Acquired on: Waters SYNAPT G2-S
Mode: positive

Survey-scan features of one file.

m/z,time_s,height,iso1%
364.060,239,3.2e3,-
261.112,239,2.0e3,-
303.085,239,1.6e3,-
182.058,239,1.2e3,-
180.102,239,1.0e3,-
467.148,239,6.1e2,-
281.100,243,2.6e3,-
221.116,243,1.9e3,-
235.094,243,1.6e3,-
319.150,243,5.8e2,-
432.133,243,5.2e2,-
413.141,247,2.2e3,-
110.976,247,5.9e2,-
209.115,252,3.1e3,-
163.112,252,2.8e3,-
141.019,252,2.7e3,-
223.132,252,2.5e3,-
143.086,252,2.4e3,-
201.127,252,2.4e3,-
177.128,252,2.2e3,-
171.081,252,2.0e3,-
132.081,252,1.9e3,-
211.112,252,1.7e3,-
326.081,252,1.6e3,-
115.055,252,1.6e3,-
213.127,252,1.5e3,-
229.155,252,1.5e3,-
187.112,252,1.5e3,-
189.127,252,1.4e3,-
347.110,252,8.0e2,-
179.065,252,5.7e2,-
187.075,252,5.5e2,-
293.172,255,3.1e3,-
460.101,255,2.6e3,-
195.138,255,2.4e3,-
325.159,255,1.4e3,-
137.060,255,8.4e2,-
233.153,260,3.2e3,-
387.161,260,2.5e3,-
545.181,260,2.4e3,-
163.075,260,2.2e3,-
223.094,260,1.7e3,-
239.059,260,1.1e3,-
173.096,260,9.3e2,-
251.096,260,8.2e2,-
269.105,260,7.7e2,-
309.168,264,3.1e3,-
356.243,264,2.8e3,-
292.075,264,2.5e3,-
136.120,264,2.4e3,-
165.128,264,2.4e3,-
561.147,264,2.4e3,-
284.071,264,2.4e3,-
175.112,264,2.1e3,-
415.143,264,2.0e3,-
382.070,264,2.0e3,-
128.062,264,1.9e3,-
459.117,264,1.8e3,-
291.157,264,1.8e3,-
446.087,264,1.3e3,-
353.158,264,1.3e3,-
181.122,264,1.3e3,-
145.015,264,1.3e3,-
154.967,264,1.2e3,-
407.106,264,1.2e3,-
232.996,264,1.0e3,-
115.039,264,1.0e3,-
179.106,264,9.2e2,-
442.091,264,5.9e2,-
215.107,264,5.0e2,-
453.103,267,1.1e3,-
123.117,267,9.9e2,-
102.013,267,9.6e2,-
214.986,267,6.1e2,-
318.228,272,2.3e3,-
159.957,272,9.0e2,-
187.148,272,4.3e2,-
110.009,272,3.0e2,-
411.198,275,3.1e3,-
486.231,275,1.4e3,-
144.992,275,1.1e3,-
229.085,280,9.6e2,-
471.183,280,6.6e2,-
181.072,280,3.8e2,-
116.975,280,3.5e2,-
124.956,280,3.1e2,-
537.229,284,2.3e3,-
309.082,284,6.5e2,-
179.990,284,6.1e2,-
138.989,284,3.8e2,-
125.097,288,1.9e3,-
153.019,288,1.9e3,-
370.223,288,1.1e3,-
301.074,288,8.4e2,-
286.921,288,7.5e2,-
161.059,288,7.0e2,-
397.143,288,2.9e2,-
209.117,292,3.1e3,-
471.219,292,3.1e3,-
289.102,292,2.4e3,-
